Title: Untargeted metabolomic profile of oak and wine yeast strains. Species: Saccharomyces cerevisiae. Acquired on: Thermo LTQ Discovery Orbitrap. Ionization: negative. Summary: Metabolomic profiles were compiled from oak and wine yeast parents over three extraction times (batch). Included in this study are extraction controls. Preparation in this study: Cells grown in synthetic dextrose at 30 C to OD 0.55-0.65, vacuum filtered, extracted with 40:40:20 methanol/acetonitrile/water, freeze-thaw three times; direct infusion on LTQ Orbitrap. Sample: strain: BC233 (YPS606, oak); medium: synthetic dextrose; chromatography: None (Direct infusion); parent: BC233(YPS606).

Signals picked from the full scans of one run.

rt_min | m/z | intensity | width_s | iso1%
0.04 | 656.054 | 3.0e5 | 3 | -
0.04 | 656.345 | 2.5e5 | 2 | -
0.05 | 234.934 | 3.6e4 | 2 | -
0.07 | 656.572 | 2.4e5 | 5 | -
0.07 | 657.030 | 1.2e5 | 3 | -
0.08 | 656.640 | 3.8e5 | 4 | -
0.08 | 164.176 | 1.1e5 | 3 | -
0.08 | 164.211 | 9.3e4 | 4 | -
0.09 | 96.961 | 8.8e6 | 1 | -
0.09 | 656.510 | 4.3e5 | 2 | -
0.09 | 656.828 | 2.2e5 | 4 | -
0.09 | 238.892 | 2.2e5 | 2 | -
0.09 | 299.007 | 2.0e5 | 5 | -
0.09 | 118.943 | 1.8e5 | 6 | -
0.09 | 368.110 | 1.3e5 | 1 | -
0.09 | 164.138 | 8.5e4 | 3 | -
0.09 | 238.985 | 8.4e4 | 5 | -
0.09 | 208.975 | 8.3e4 | 3 | -
0.09 | 190.964 | 8.2e4 | 5 | -
0.09 | 276.849 | 6.9e4 | 2 | -
0.09 | 72.949 | 6.0e4 | 22 | -
0.09 | 358.843 | 5.5e4 | 3 | -
0.09 | 419.362 | 2.8e4 | 3 | -
0.10 | 111.010 | 3.2e5 | 2 | -
0.10 | 178.964 | 2.6e5 | 12 | -
0.10 | 379.070 | 2.6e5 | 2 | -
0.10 | 285.010 | 1.8e5 | 2 | -
0.10 | 259.023 | 1.4e5 | 13 | -
0.10 | 173.105 | 1.1e5 | 3 | -
0.10 | 393.086 | 1.1e5 | 2 | -
0.10 | 326.540 | 9.2e4 | 4 | -
0.10 | 571.291 | 9.2e4 | 9 | -
0.10 | 254.876 | 8.0e4 | 4 | -
0.10 | 418.957 | 7.2e4 | 3 | -
0.10 | 164.047 | 7.2e4 | 2 | -
0.10 | 156.928 | 7.0e4 | 10 | -
0.10 | 338.856 | 3.5e4 | 3 | -
0.10 | 79.958 | 2.7e6 | 2 | -
0.10 | 656.365 | 3.5e5 | 4 | -
0.10 | 338.990 | 1.6e5 | 10 | -
0.10 | 656.235 | 1.3e5 | 6 | -
0.10 | 143.047 | 9.4e4 | 10 | -
0.10 | 369.041 | 8.7e4 | 9 | -
0.10 | 272.090 | 8.5e4 | 7 | -
0.10 | 374.817 | 6.7e4 | 3 | -
0.10 | 72.974 | 5.1e4 | 10 | -
0.10 | 292.822 | 3.6e4 | 2 | -
0.10 | 344.034 | 3.1e4 | 3 | -
0.11 | 656.973 | 1.4e5 | 4 | -
0.11 | 657.214 | 1.1e5 | 4 | -
0.11 | 174.938 | 1.0e5 | 11 | -
0.11 | 164.184 | 9.5e4 | 6 | -
0.11 | 164.203 | 9.0e4 | 6 | -
0.11 | 72.984 | 8.5e4 | 6 | -
0.11 | 164.192 | 7.6e4 | 7 | -
0.11 | 339.201 | 7.1e4 | 9 | -
0.11 | 254.905 | 5.1e4 | 8 | -
0.11 | 456.810 | 5.0e4 | 4 | -
0.11 | 302.534 | 4.0e4 | 4 | -
0.12 | 216.910 | 2.9e6 | 9 | -
0.12 | 656.734 | 5.3e5 | 3 | -
0.12 | 336.860 | 2.5e5 | 5 | -
0.12 | 657.115 | 1.3e5 | 4 | -
0.12 | 223.029 | 1.0e5 | 10 | -
0.12 | 164.156 | 9.9e4 | 6 | -
0.12 | 72.963 | 8.0e4 | 5 | -
0.12 | 164.224 | 7.1e4 | 6 | -
0.12 | 164.234 | 6.9e4 | 9 | -
0.12 | 164.243 | 5.3e4 | 7 | -
0.12 | 677.500 | 5.2e4 | 15 | 51
0.12 | 289.034 | 5.1e4 | 14 | -
0.12 | 72.980 | 5.1e4 | 6 | -
0.12 | 485.713 | 4.5e4 | 7 | -
0.12 | 217.910 | 3.8e4 | 7 | -
0.12 | 73.001 | 3.8e4 | 8 | -
0.12 | 184.986 | 2.7e4 | 4 | -
0.13 | 96.961 | 2.0e7 | 3 | -
0.13 | 656.442 | 3.0e5 | 5 | -
0.13 | 218.906 | 2.1e5 | 9 | -
0.13 | 164.153 | 7.4e4 | 3 | -
0.13 | 450.802 | 6.1e4 | 6 | -
0.13 | 314.866 | 4.0e4 | 7 | -
0.14 | 79.958 | 3.8e6 | 2 | -
0.14 | 352.834 | 5.7e5 | 7 | -
0.14 | 656.698 | 5.3e5 | 4 | -
0.14 | 256.237 | 2.3e5 | 11 | -
0.14 | 326.559 | 2.2e5 | 4 | -
0.14 | 314.878 | 1.3e5 | 4 | -
0.14 | 472.784 | 1.1e5 | 8 | -
0.14 | 164.171 | 1.0e5 | 8 | -
0.14 | 143.109 | 8.3e4 | 5 | -
0.14 | 72.967 | 8.1e4 | 4 | -
0.14 | 195.683 | 5.1e4 | 5 | -
0.14 | 164.239 | 4.8e4 | 7 | -
0.14 | 72.995 | 4.5e4 | 5 | -
0.14 | 72.991 | 4.1e4 | 5 | -
0.14 | 72.992 | 3.9e4 | 7 | -
0.14 | 117.037 | 2.8e4 | 4 | -
0.14 | 73.003 | 2.2e4 | 5 | -
0.14 | 281.250 | 6.8e5 | 10 | 17
0.14 | 299.260 | 3.2e5 | 9 | 17
0.14 | 656.931 | 1.9e5 | 2 | -
0.14 | 97.960 | 1.5e5 | 9 | -
0.14 | 657.051 | 1.4e5 | 4 | -
0.14 | 164.212 | 8.8e4 | 4 | -
0.14 | 72.977 | 7.6e4 | 5 | -
0.14 | 164.216 | 6.9e4 | 11 | -
0.14 | 132.997 | 6.3e4 | 11 | -
0.14 | 195.687 | 6.0e4 | 12 | -
0.14 | 490.753 | 4.7e4 | 6 | -
0.15 | 656.796 | 4.5e5 | 2 | -
0.15 | 128.036 | 2.0e5 | 14 | -
0.15 | 59.014 | 1.5e5 | 4 | -
0.15 | 95.015 | 8.7e4 | 12 | -
0.15 | 354.831 | 7.8e4 | 6 | -
0.15 | 72.981 | 7.7e4 | 3 | -
0.15 | 72.994 | 6.7e4 | 5 | -
0.15 | 218.915 | 5.1e4 | 7 | -
0.15 | 164.248 | 4.9e4 | 9 | -
0.15 | 606.076 | 4.3e4 | 8 | -
0.15 | 287.224 | 2.9e4 | 4 | -
0.16 | 96.961 | 2.3e7 | 8 | -
0.16 | 194.928 | 4.4e6 | 7 | -
0.16 | 79.958 | 4.1e6 | 2 | -
0.16 | 227.203 | 1.9e6 | 8 | 14
0.16 | 253.218 | 4.2e5 | 9 | 17
0.16 | 196.924 | 3.3e5 | 7 | -
0.16 | 171.140 | 2.0e5 | 9 | -
0.16 | 330.852 | 1.9e5 | 6 | -
0.16 | 199.171 | 1.9e5 | 9 | -
0.16 | 370.805 | 1.0e5 | 7 | -
0.16 | 164.195 | 9.4e4 | 3 | -
0.16 | 657.327 | 8.2e4 | 8 | -
0.16 | 72.961 | 7.7e4 | 7 | -
0.16 | 195.928 | 6.5e4 | 6 | -
0.16 | 269.213 | 5.8e4 | 5 | -
0.16 | 196.933 | 5.5e4 | 8 | -
0.16 | 88.041 | 5.0e4 | 6 | -
0.16 | 72.997 | 3.5e4 | 4 | -
0.16 | 119.206 | 3.1e4 | 6 | -
0.16 | 138.981 | 2.7e4 | 6 | -
0.17 | 98.957 | 1.0e6 | 10 | -
0.17 | 368.808 | 4.6e5 | 6 | -
0.17 | 98.965 | 1.6e5 | 10 | -
0.17 | 164.124 | 9.5e4 | 3 | -
0.17 | 297.245 | 8.1e4 | 9 | -
0.17 | 321.176 | 5.5e4 | 11 | -
0.17 | 205.161 | 2.9e4 | 7 | -
0.18 | 656.625 | 3.7e5 | 5 | -
0.18 | 271.229 | 2.8e5 | 9 | 20
0.18 | 119.036 | 1.8e5 | 15 | -
0.18 | 488.758 | 1.7e5 | 6 | -
0.18 | 81.954 | 1.3e5 | 8 | -
0.18 | 504.731 | 1.2e5 | 4 | -
0.18 | 164.175 | 1.1e5 | 3 | -
0.18 | 164.179 | 1.1e5 | 8 | -
0.18 | 87.009 | 9.5e4 | 12 | -
0.18 | 164.134 | 9.3e4 | 10 | -
0.18 | 466.776 | 7.4e4 | 4 | -
0.18 | 311.170 | 7.0e4 | 14 | -
0.18 | 72.978 | 5.8e4 | 3 | -
0.18 | 229.013 | 4.9e4 | 12 | -
0.18 | 313.240 | 4.3e4 | 7 | -
0.18 | 114.057 | 3.5e4 | 3 | -
0.18 | 104.036 | 2.8e4 | 4 | -
0.18 | 232.884 | 4.0e6 | 8 | -
0.18 | 78.960 | 4.8e5 | 11 | -
0.18 | 101.025 | 4.6e5 | 13 | -
0.18 | 656.580 | 3.9e5 | 8 | -
0.18 | 71.014 | 3.4e5 | 13 | -
0.18 | 656.830 | 2.9e5 | 2 | -
0.18 | 164.144 | 1.0e5 | 7 | -
0.18 | 130.088 | 6.2e4 | 8 | -
0.18 | 118.052 | 5.9e4 | 15 | -
0.18 | 787.842 | 4.4e4 | 4 | -
0.18 | 506.729 | 4.0e4 | 5 | -
0.19 | 656.915 | 2.0e5 | 3 | -
0.19 | 234.884 | 1.5e5 | 8 | -
0.19 | 164.230 | 8.9e4 | 2 | -
0.19 | 164.187 | 8.4e4 | 3 | -
0.19 | 233.884 | 5.9e4 | 8 | -
0.19 | 72.988 | 5.5e4 | 19 | -
0.19 | 452.901 | 4.1e4 | 6 | -
0.19 | 160.008 | 2.8e4 | 6 | -
0.20 | 113.025 | 4.7e5 | 14 | -
0.20 | 656.203 | 4.0e5 | 3 | -
0.20 | 234.879 | 2.0e5 | 9 | -
0.20 | 59.014 | 2.0e5 | 8 | -
0.20 | 85.030 | 1.6e5 | 9 | -
0.20 | 495.044 | 1.3e5 | 10 | -
0.20 | 118.981 | 8.8e4 | 10 | -
0.20 | 91.041 | 6.9e4 | 12 | -
0.20 | 164.055 | 5.1e4 | 7 | -
0.20 | 96.944 | 5.0e4 | 9 | -
0.20 | 679.327 | 3.9e4 | 6 | -
0.20 | 83.014 | 3.5e4 | 12 | -
0.21 | 206.938 | 1.6e5 | 7 | -
0.21 | 164.160 | 1.4e5 | 4 | -
0.21 | 164.122 | 8.6e4 | 4 | -
0.21 | 657.108 | 6.3e4 | 3 | -
0.21 | 116.073 | 5.3e4 | 7 | -
0.21 | 570.849 | 2.5e4 | 6 | -
0.22 | 194.938 | 1.1e6 | 5 | -
0.22 | 656.403 | 3.6e5 | 2 | -
0.22 | 404.046 | 1.8e5 | 5 | -
0.22 | 164.098 | 8.6e4 | 4 | -
0.22 | 164.050 | 7.8e4 | 8 | -
0.22 | 72.922 | 6.5e4 | 6 | -
0.22 | 656.932 | 5.4e4 | 2 | -
0.22 | 163.984 | 2.9e4 | 4 | -
0.22 | 72.891 | 2.8e4 | 3 | -
0.22 | 656.414 | 4.4e5 | 3 | -
0.22 | 232.894 | 3.1e5 | 8 | -
0.22 | 434.930 | 1.4e5 | 9 | -
0.22 | 254.959 | 1.3e5 | 10 | -
0.22 | 390.791 | 1.1e5 | 8 | -
0.22 | 655.875 | 8.5e4 | 4 | -
0.22 | 406.765 | 7.9e4 | 7 | -
0.22 | 164.070 | 6.9e4 | 7 | -
0.22 | 72.917 | 5.2e4 | 18 | -
0.22 | 72.893 | 3.8e4 | 4 | -
0.22 | 72.884 | 3.6e4 | 4 | -
0.22 | 72.896 | 3.6e4 | 3 | -
0.22 | 234.914 | 3.1e4 | 2 | -
0.23 | 656.503 | 3.1e5 | 4 | -
0.23 | 450.904 | 2.0e5 | 8 | -
0.23 | 224.949 | 1.9e5 | 11 | -
0.23 | 285.010 | 1.8e5 | 3 | -
0.23 | 174.948 | 9.5e4 | 8 | -
0.23 | 72.950 | 8.1e4 | 2 | -
0.23 | 378.074 | 8.1e4 | 3 | -
0.23 | 72.964 | 7.7e4 | 9 | -
0.23 | 272.057 | 7.2e4 | 5 | -
0.23 | 775.469 | 5.2e4 | 5 | -
0.23 | 392.089 | 4.2e4 | 3 | -
0.23 | 265.012 | 3.4e4 | 3 | -
0.23 | 281.971 | 2.7e4 | 4 | -
0.24 | 277.025 | 7.2e5 | 4 | 6
0.24 | 111.010 | 4.1e5 | 4 | -
0.24 | 379.070 | 3.3e5 | 4 | 17
0.24 | 270.840 | 3.2e5 | 7 | -
0.24 | 314.981 | 2.4e5 | 12 | -
0.24 | 656.252 | 2.3e5 | 2 | -
0.24 | 393.086 | 1.7e5 | 4 | -
0.24 | 125.025 | 1.1e5 | 4 | -
0.24 | 72.931 | 6.9e4 | 4 | -
0.24 | 164.045 | 6.8e4 | 5 | -
0.24 | 363.112 | 5.3e4 | 4 | -
0.24 | 428.747 | 5.0e4 | 5 | -
0.24 | 129.020 | 4.9e4 | 5 | -
0.24 | 272.839 | 4.4e4 | 9 | -
0.24 | 72.912 | 3.9e4 | 6 | -
0.24 | 187.026 | 3.8e4 | 3 | -
0.24 | 199.003 | 3.2e4 | 5 | -
0.24 | 191.021 | 2.6e4 | 4 | -
0.24 | 79.952 | 2.6e4 | 2 | -
0.25 | 656.133 | 3.4e5 | 4 | -
0.25 | 254.866 | 2.7e5 | 9 | -
0.25 | 168.992 | 1.3e5 | 8 | -
0.25 | 132.031 | 1.2e5 | 5 | -
0.25 | 164.062 | 7.1e4 | 6 | -
0.25 | 232.903 | 6.9e4 | 10 | -
0.25 | 72.916 | 6.5e4 | 3 | -
0.25 | 108.997 | 5.8e4 | 10 | -
0.25 | 72.909 | 5.7e4 | 5 | -
0.25 | 284.014 | 5.3e4 | 4 | -
0.25 | 376.946 | 4.9e4 | 9 | -
0.25 | 72.905 | 4.5e4 | 4 | -
0.25 | 517.026 | 3.9e4 | 5 | -
0.25 | 412.773 | 3.9e4 | 3 | -
0.25 | 532.999 | 3.8e4 | 5 | -
0.25 | 217.013 | 3.5e4 | 9 | -
0.25 | 236.949 | 2.7e4 | 2 | -
0.26 | 146.047 | 6.3e5 | 6 | -
0.26 | 277.034 | 5.3e5 | 6 | -
0.26 | 656.321 | 5.3e5 | 2 | 57
0.26 | 306.078 | 3.1e5 | 13 | -
0.26 | 656.260 | 2.5e5 | 3 | -
0.26 | 656.159 | 1.8e5 | 3 | -
0.26 | 164.088 | 1.2e5 | 2 | -
0.26 | 265.149 | 1.1e5 | 10 | -
0.26 | 194.947 | 1.0e5 | 7 | -
0.26 | 321.065 | 9.8e4 | 3 | -
0.26 | 335.080 | 7.4e4 | 3 | -
0.26 | 164.059 | 7.4e4 | 5 | -
0.26 | 352.937 | 7.3e4 | 7 | -
0.26 | 383.116 | 6.0e4 | 7 | -
0.26 | 319.926 | 4.9e4 | 6 | -
0.26 | 326.110 | 4.6e4 | 5 | -
0.26 | 178.974 | 3.6e4 | 5 | -
0.26 | 265.996 | 3.5e4 | 5 | -
0.26 | 206.947 | 2.6e4 | 2 | -
0.26 | 145.063 | 8.8e5 | 9 | 6
0.26 | 656.888 | 1.9e5 | 9 | -
0.26 | 292.822 | 1.4e5 | 7 | -
0.26 | 555.157 | 1.4e5 | 2 | -
0.26 | 174.089 | 1.1e5 | 6 | -
0.26 | 325.186 | 1.1e5 | 13 | -
0.26 | 164.129 | 1.0e5 | 7 | -
0.26 | 127.052 | 8.7e4 | 14 | -
0.26 | 131.036 | 8.4e4 | 8 | -
0.26 | 72.946 | 8.3e4 | 8 | -
0.26 | 139.008 | 6.6e4 | 3 | -
0.26 | 472.886 | 5.6e4 | 8 | -
0.26 | 171.007 | 4.9e4 | 6 | -
0.26 | 72.988 | 4.4e4 | 9 | -
0.26 | 321.212 | 4.4e4 | 7 | -
0.26 | 294.184 | 3.1e4 | 6 | -
0.27 | 367.107 | 4.4e6 | 4 | 10
0.27 | 247.064 | 4.3e5 | 4 | -
0.27 | 307.086 | 3.0e5 | 4 | 14
0.27 | 131.083 | 2.9e5 | 11 | -
0.27 | 102.057 | 1.9e5 | 14 | -
0.27 | 187.043 | 1.8e5 | 4 | -
0.27 | 325.126 | 1.5e5 | 5 | -
0.27 | 164.082 | 1.2e5 | 3 | -
0.27 | 205.054 | 1.1e5 | 4 | -
0.27 | 244.894 | 9.7e4 | 8 | -
0.27 | 308.796 | 9.2e4 | 5 | -
0.27 | 246.068 | 9.1e4 | 3 | -
0.27 | 277.075 | 8.9e4 | 3 | -
0.27 | 276.849 | 8.5e4 | 7 | -
0.27 | 157.032 | 8.2e4 | 4 | -
0.27 | 353.169 | 6.5e4 | 5 | -
0.27 | 554.161 | 5.8e4 | 2 | -
0.27 | 303.952 | 5.2e4 | 5 | -
0.27 | 328.060 | 5.1e4 | 7 | -
0.27 | 361.009 | 4.7e4 | 3 | -
0.27 | 334.926 | 4.3e4 | 5 | -
0.27 | 488.860 | 4.0e4 | 5 | -
0.27 | 85.011 | 3.8e4 | 2 | -
0.27 | 252.840 | 3.3e4 | 6 | -
0.27 | 167.045 | 3.1e4 | 3 | -
0.28 | 366.110 | 9.2e5 | 4 | -
0.28 | 656.541 | 4.4e5 | 3 | 62
0.28 | 134.917 | 2.3e5 | 14 | -
0.28 | 184.003 | 1.3e5 | 8 | -
0.28 | 228.920 | 9.6e4 | 7 | -
0.28 | 72.961 | 8.2e4 | 7 | -
0.28 | 164.145 | 7.5e4 | 5 | -
0.28 | 195.691 | 7.4e4 | 10 | -
0.28 | 344.034 | 7.2e4 | 6 | -
0.28 | 306.089 | 6.0e4 | 3 | -
0.28 | 115.041 | 5.8e4 | 8 | -
0.28 | 302.968 | 3.9e4 | 4 | -
0.28 | 81.643 | 3.0e4 | 5 | -
0.28 | 196.917 | 2.7e4 | 4 | -
0.28 | 169.032 | 2.6e4 | 2 | -
0.29 | 179.057 | 9.4e5 | 8 | 7
0.29 | 656.603 | 5.3e5 | 2 | -
0.29 | 89.025 | 4.4e5 | 14 | -
0.29 | 359.121 | 4.3e5 | 5 | 15
0.29 | 656.742 | 4.0e5 | 3 | -
0.29 | 143.036 | 1.4e5 | 15 | -
0.29 | 164.137 | 1.3e5 | 7 | -
0.29 | 154.063 | 8.5e4 | 6 | -
0.29 | 168.029 | 7.1e4 | 8 | -
0.29 | 72.971 | 5.9e4 | 12 | -
0.29 | 72.971 | 5.5e4 | 7 | -
0.29 | 439.275 | 5.1e4 | 13 | -
0.29 | 183.019 | 5.0e4 | 9 | -
0.29 | 127.022 | 4.8e4 | 3 | -
0.29 | 95.953 | 4.0e4 | 7 | -
0.29 | 153.018 | 3.9e4 | 10 | -
0.29 | 212.946 | 2.8e4 | 6 | -
0.30 | 161.046 | 2.2e5 | 15 | -
0.30 | 164.163 | 1.0e5 | 5 | -
0.30 | 164.174 | 9.0e4 | 7 | -
0.30 | 156.992 | 8.0e4 | 7 | -
0.30 | 164.221 | 6.2e4 | 4 | -
0.30 | 164.252 | 5.5e4 | 6 | -
0.30 | 72.994 | 5.0e4 | 13 | -
0.30 | 149.046 | 4.4e4 | 4 | -
0.30 | 215.034 | 4.1e4 | 3 | -
0.30 | 173.105 | 2.9e5 | 20 | -
0.30 | 656.765 | 2.7e5 | 10 | -
0.30 | 283.031 | 9.7e4 | 8 | -
0.30 | 202.904 | 5.4e4 | 5 | -
0.30 | 145.099 | 4.4e4 | 17 | -
0.31 | 164.099 | 1.0e5 | 1 | -
0.31 | 336.963 | 8.0e4 | 6 | -
0.31 | 281.109 | 6.4e4 | 9 | -
0.31 | 72.979 | 4.4e4 | 4 | -
0.31 | 485.706 | 4.2e4 | 2 | -
0.31 | 240.881 | 4.0e4 | 13 | -
0.32 | 656.640 | 3.1e5 | 9 | -
0.32 | 656.707 | 3.1e5 | 4 | 66
0.32 | 657.134 | 8.8e4 | 5 | -
0.32 | 164.199 | 7.6e4 | 7 | -
0.32 | 72.963 | 5.5e4 | 6 | -
0.32 | 72.966 | 5.1e4 | 5 | -
0.32 | 141.018 | 4.8e4 | 14 | -
0.32 | 657.364 | 4.4e4 | 2 | -
0.32 | 679.374 | 4.4e4 | 3 | -
0.32 | 72.990 | 3.6e4 | 3 | -
0.32 | 251.098 | 2.9e4 | 5 | -
0.33 | 656.669 | 4.7e5 | 2 | -
0.33 | 326.548 | 7.6e4 | 6 | -
0.33 | 311.296 | 5.9e4 | 12 | -
0.33 | 232.930 | 4.0e4 | 8 | -
